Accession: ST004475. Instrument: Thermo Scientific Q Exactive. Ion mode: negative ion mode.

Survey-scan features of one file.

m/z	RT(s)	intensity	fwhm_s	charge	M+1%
727.018	355	5.8e5	13	2	57
121.030	356	9.3e5	3	-	-
141.034	356	9.1e5	7	-	-
903.005	357	7.0e5	16	1	32
141.966	357	4.3e5	17	-	-
387.275	357	3.5e5	8	-	-
140.999	357	6.4e5	7	-	-
140.992	357	4.4e5	9	-	-
656.996	358	1.1e6	18	-	-
282.057	358	9.6e5	14	1	6
364.060	358	8.2e5	16	-	-
528.066	358	3.9e5	15	-	-
200.054	358	4.5e6	15	1	6
345.015	358	2.7e6	19	-	-
427.018	358	1.7e6	19	-	-
181.009	358	1.0e6	16	-	-
738.999	358	1.0e6	17	1	24
509.021	358	9.3e5	18	1	16
410.987	358	7.6e5	15	1	16
141.070	359	8.9e6	3	1	5
143.991	359	1.8e6	7	-	-
142.022	359	8.7e5	3	-	-
140.964	361	8.2e6	5	-	-
141.071	361	8.1e6	3	1	5
263.012	361	1.5e6	21	1	9
222.914	361	8.9e5	6	-	-
223.128	361	8.8e5	8	-	-
304.854	361	7.9e5	6	1	6
305.196	361	7.7e5	7	-	-
492.990	361	7.3e5	16	-	-
446.063	361	6.5e5	15	-	-
138.988	361	6.2e5	25	-	-
386.785	361	4.6e5	6	-	-
99.006	362	5.4e5	7	-	-
141.071	363	6.9e6	4	-	-
116.072	363	4.0e5	15	-	-
83.025	364	7.2e5	5	-	-
381.009	364	4.0e5	15	-	-
389.291	365	3.5e5	85	-	-
299.006	365	5.8e5	21	-	-
99.006	366	6.6e5	4	-	-
118.051	367	2.9e6	15	-	-
119.017	367	2.4e6	7	1	4
179.038	367	1.5e6	8	1	7
156.028	367	8.4e5	6	-	-
390.001	367	4.7e5	9	-	-
143.991	368	3.9e6	7	1	2
203.029	368	1.2e6	3	-	-
74.024	368	7.7e5	5	-	-
155.071	368	4.1e5	6	1	10
113.061	368	3.8e5	8	-	-
140.963	369	4.5e6	7	-	-
99.006	369	5.0e5	2	-	-
103.957	369	3.7e5	38	-	-
140.963	370	2.3e6	3	-	-
147.946	371	1.3e6	41	-	-
126.905	371	1.2e6	8	-	-
149.945	371	6.0e5	40	-	-
114.936	371	3.6e5	5	-	-
146.966	371	5.4e6	7	-	-
156.991	371	1.6e6	33	-	-
99.006	371	4.5e5	13	-	-
105.017	372	7.5e5	21	-	-
125.899	373	7.1e5	6	-	-
104.021	373	3.5e5	21	-	-
116.929	374	4.4e5	16	-	-
74.024	374	8.0e5	16	-	-
134.866	375	4.1e5	6	-	-
116.072	375	3.6e5	69	-	-
85.999	376	9.9e5	62	-	-
140.964	377	7.3e5	3	-	-
125.900	377	2.4e6	4	-	-
105.989	377	1.4e6	575	-	-
140.963	378	1.1e6	6	-	-
141.071	378	9.6e5	3	-	-
117.019	378	2.5e6	8	1	5
140.963	379	7.3e5	2	-	-
141.071	380	8.9e5	2	-	-
87.009	380	4.2e5	165	-	-
114.936	381	4.9e5	10	-	-
145.050	381	4.6e5	14	1	9
141.071	382	8.4e5	3	-	-
145.062	383	3.0e6	16	1	6
201.025	383	9.7e5	29	-	-
140.963	383	7.7e5	3	-	-
217.003	384	3.3e6	26	-	-
195.051	384	2.1e6	13	1	7
180.923	384	7.2e5	15	1	4
114.936	385	5.9e5	6	-	-
171.958	386	6.9e5	82	1	5
140.963	386	6.9e5	5	-	-
119.035	386	5.9e5	27	-	-
132.868	387	2.4e6	18	-	-
134.865	387	2.0e6	9	-	-
155.874	388	7.3e5	13	-	-
136.863	388	6.1e5	18	-	-
140.964	390	5.5e5	5	-	-
186.038	390	3.9e5	19	1	6
104.035	390	3.3e6	21	1	4
140.963	392	5.1e5	9	-	-
103.004	392	3.6e5	13	-	-
145.014	394	1.2e7	6	1	6
101.024	394	2.9e6	7	1	5
114.936	398	6.3e5	7	-	-
141.070	403	3.7e5	6	-	-
115.004	403	2.0e6	7	1	5
140.963	405	3.7e5	5	-	-
316.116	406	1.4e6	14	1	10
242.080	406	6.1e5	14	1	7
133.014	406	8.0e6	16	-	-
165.019	406	3.6e5	22	1	9
136.024	407	7.6e5	16	-	-
174.088	409	5.0e5	16	-	-
134.018	409	3.9e5	16	-	-
131.083	409	6.0e5	16	1	6
141.071	410	3.7e5	5	-	-
123.902	413	7.6e6	143	1	2
114.936	413	7.2e5	26	-	-
116.935	413	3.5e5	148	-	-
251.070	414	1.2e6	8	1	7
127.897	415	1.2e6	141	-	-
140.963	415	3.6e5	8	-	-
140.963	418	3.5e5	7	-	-
141.071	418	3.4e5	5	-	-
214.048	423	1.6e6	17	1	6
188.056	425	2.6e6	7	1	7
401.130	429	8.2e5	17	1	13
114.936	429	5.3e5	5	-	-
239.077	430	5.3e5	16	-	-
117.019	431	5.2e6	8	1	5
73.029	431	7.2e5	59	1	4
179.056	432	8.4e5	16	-	-
148.906	445	3.7e5	135	-	-
307.079	447	3.6e5	8	-	-
125.900	448	5.9e6	140	-	-
114.936	449	7.3e5	29	1	3
146.046	449	8.1e6	11	1	6
128.035	449	1.1e6	13	1	6
102.056	449	1.0e6	11	1	6
98.025	450	2.3e6	15	1	5
168.028	450	3.8e5	15	-	-
133.014	458	2.6e7	15	1	5
306.076	458	8.9e6	18	1	11
136.024	458	2.6e6	14	1	2
115.004	458	1.5e6	14	1	5
328.058	458	8.0e5	19	-	-
132.030	465	6.6e5	28	1	5
114.936	466	6.9e5	64	-	-
146.908	474	7.8e5	138	-	-
160.061	476	3.6e5	13	1	6
182.988	486	4.1e5	569	-	-
103.004	490	6.1e5	66	1	4
140.963	494	3.4e5	5	-	-
141.070	496	3.5e5	3	-	-
141.071	501	3.6e5	3	-	-
140.963	502	3.5e5	5	-	-
132.868	504	7.6e5	47	-	-
134.865	504	3.9e5	56	-	-
96.960	504	6.1e6	7	-	-
154.062	504	3.8e5	81	-	-
147.947	505	7.5e5	61	-	-
149.945	508	3.6e5	58	-	-
382.550	516	1.0e6	7	1	4
174.016	519	5.6e5	8	-	-
333.059	522	4.6e5	7	1	10
662.102	524	8.3e5	8	1	23
126.905	529	5.7e5	4	-	-
99.926	532	6.0e5	45	-	-
160.935	532	4.2e5	17	-	-
143.916	532	4.4e5	46	-	-
173.009	535	1.1e6	7	1	7
129.019	535	3.7e5	11	1	7
126.905	536	5.7e5	7	-	-
275.125	545	4.7e5	7	1	12
147.030	551	7.6e5	24	1	6
426.022	552	1.0e6	15	-	-
126.905	553	6.1e5	17	-	-
126.905	554	6.1e5	8	-	-
252.486	557	4.3e5	6	-	-
191.020	562	1.5e7	7	1	7
116.929	562	3.2e6	10	-	-
194.906	562	1.5e6	7	-	-
111.009	562	1.2e6	7	1	7
158.939	562	1.0e6	10	1	2
194.030	562	8.8e5	7	-	-
294.993	562	6.6e5	4	1	6
134.895	562	5.5e5	10	-	-
117.929	562	3.7e5	10	1	8
96.960	563	1.4e6	5	-	-
187.996	564	7.7e5	12	-	-
96.939	564	4.8e5	4	-	-
88.988	565	1.1e6	20	-	-
184.986	565	4.3e5	12	1	7
96.961	566	2.8e6	3	-	-
178.884	566	8.8e5	11	-	-
196.895	567	7.5e6	11	-	-
97.000	567	9.6e5	4	-	-
194.900	567	3.7e5	12	-	-
197.895	568	8.4e5	11	1	14
174.947	569	9.1e5	61	-	-
96.970	570	7.6e7	21	1	0
78.959	570	2.6e7	21	1	0
194.946	570	9.6e6	16	1	0
176.936	570	5.1e6	15	-	-
292.923	570	2.4e6	14	-	-
178.973	570	1.2e6	34	-	-
390.900	570	4.2e5	12	-	-
125.900	571	5.4e5	101	-	-
158.925	571	5.8e5	16	-	-
314.905	571	4.3e5	25	-	-
216.928	572	9.2e5	23	-	-
97.000	572	1.2e6	6	-	-
194.937	572	5.1e5	18	-	-
96.961	573	3.9e6	6	-	-
96.939	573	1.1e6	6	-	-
78.936	574	4.1e5	11	-	-
78.981	574	3.9e5	2	-	-
97.000	575	1.0e6	10	-	-
97.000	576	7.1e5	4	-	-
96.939	576	9.2e5	4	-	-
371.538	579	1.0e6	6	1	6
96.939	580	7.5e5	5	-	-
579.027	581	2.6e6	5	1	14
585.047	581	6.5e5	6	1	10
402.995	581	3.9e5	7	1	10
289.010	581	3.7e5	6	2	18
96.939	585	5.9e5	2	-	-
97.000	587	5.1e5	5	-	-
505.988	587	5.1e6	10	1	10
426.022	588	7.3e5	11	-	-
254.913	588	3.4e5	46	-	-
97.000	591	4.5e5	2	-	-
96.939	592	3.7e5	4	-	-
96.960	604	4.7e5	4	-	-
242.080	609	4.0e6	27	1	8
168.043	609	2.7e6	27	1	4
280.036	609	4.7e5	20	-	-
482.961	613	3.6e5	11	1	10
194.906	613	5.3e5	34	-	-
131.083	616	6.4e5	38	-	-
173.104	622	4.4e5	31	-	-
611.145	635	1.0e6	11	1	20
305.069	635	5.0e5	11	2	18
742.068	635	3.8e5	8	1	20
145.098	677	1.8e6	35	1	7
201.025	761	5.1e5	77	1	6
147.030	773	6.6e5	19	1	6
133.014	774	3.7e5	15	1	5
88.988	777	4.9e5	17	-	-
96.960	779	6.8e5	10	-	-
194.906	782	1.7e6	11	-	-
116.929	782	1.2e6	11	-	-
191.020	783	2.9e6	22	1	8
119.035	863	2.7e6	3	1	5
75.008	863	2.4e6	3	1	2
103.040	863	4.9e5	3	-	-
98.025	863	4.0e5	3	-	-
111.020	863	3.5e5	3	-	-
119.035	927	4.3e6	2	1	4
89.024	927	3.2e6	2	-	-
75.008	927	3.0e6	2	-	-
103.040	927	9.7e5	2	-	-
98.025	927	6.4e5	2	-	-
87.009	927	5.7e5	10	-	-
130.061	927	3.8e5	3	-	-
117.056	927	3.7e5	2	-	-
134.047	930	7.1e6	7	1	6
269.212	930	4.6e5	2	1	20
109.041	930	3.9e5	14	1	13
94.030	930	3.6e5	5	-	-
123.057	930	3.4e5	6	-	-
130.087	930	8.8e5	21	1	5
129.056	930	8.2e5	22	1	7
116.072	930	4.6e5	25	-	-
119.035	931	4.8e6	2	1	5
75.008	931	3.2e6	2	1	2
111.020	931	1.0e6	5	-	-
98.025	931	6.2e5	3	-	-
116.035	931	3.6e5	2	-	-
147.030	932	7.8e5	17	1	5
124.052	932	5.8e5	7	-	-
235.953	932	3.7e5	15	-	-
88.988	933	5.5e5	129	-	-
191.020	934	8.0e6	13	1	7
116.929	934	1.3e6	7	-	-
111.009	934	6.7e5	14	1	6
133.014	934	4.1e5	16	1	5
78.959	935	5.1e6	12	-	-
196.895	935	1.4e6	5	-	-
176.936	935	4.6e5	10	-	-
96.970	936	1.6e7	13	1	0
194.946	936	1.1e6	9	-	-
254.913	936	4.5e5	9	-	-
121.031	943	4.7e6	2	-	-
119.035	943	3.8e6	2	1	5
120.035	943	7.0e5	2	1	5
124.052	947	4.3e5	3	-	-
174.947	948	1.4e6	132	-	-
119.035	949	3.0e6	2	-	-
111.020	949	7.1e5	2	-	-
103.040	949	6.1e5	2	-	-
120.035	949	3.9e5	2	-	-
119.035	954	2.9e6	2	1	4
120.035	954	5.5e5	2	-	-
179.038	954	3.5e5	46	-	-
121.031	957	6.1e6	2	-	-
119.035	957	3.6e6	2	1	4
75.008	957	1.8e6	2	-	-
120.035	957	9.4e5	2	1	2
111.020	957	6.7e5	2	-	-
103.040	957	6.5e5	2	-	-
294.993	962	4.9e5	77	-	-
119.035	967	1.2e6	3	-	-
119.035	989	1.5e6	2	1	5
119.035	1004	2.5e6	3	1	5
111.020	1004	5.0e5	5	-	-
120.035	1004	3.5e5	3	-	-
111.020	1018	4.4e5	2	-	-
119.035	1020	2.2e6	2	1	5
119.035	1025	2.3e6	2	1	4
111.020	1025	4.9e5	2	-	-
120.035	1025	4.4e5	2	-	-
195.906	1030	7.3e5	124	-	-
272.883	1030	3.9e5	113	-	-
119.035	1031	1.6e6	4	1	5
111.020	1032	4.5e5	4	-	-
121.031	1035	5.8e6	2	-	-
119.035	1035	2.7e6	2	1	4
120.035	1035	9.0e5	2	-	-
121.031	1050	5.3e6	2	-	-
119.035	1050	3.3e6	2	1	5
120.035	1050	8.4e5	2	-	-
103.040	1050	5.4e5	2	-	-
111.020	1050	5.4e5	2	-	-
119.035	1053	2.3e6	2	1	5
96.960	1053	5.0e5	20	-	-
194.906	1058	4.3e6	124	-	-
235.953	1058	2.2e6	85	-	-
126.905	1058	1.8e6	150	-	-
119.035	1065	1.5e6	3	-	-
119.035	1071	1.3e6	2	1	4
111.020	1071	3.6e5	2	-	-
155.002	1072	1.0e7	200	1	2
156.001	1072	5.3e5	200	-	-
76.970	1073	3.6e5	12	-	-
232.979	1075	3.7e5	94	-	-
172.958	1076	2.4e6	103	-	-
154.948	1076	9.3e5	79	-	-
94.981	1079	7.3e6	115	-	-
95.980	1079	4.0e5	110	-	-
76.970	1084	4.1e5	19	-	-
76.970	1126	3.4e5	37	-	-
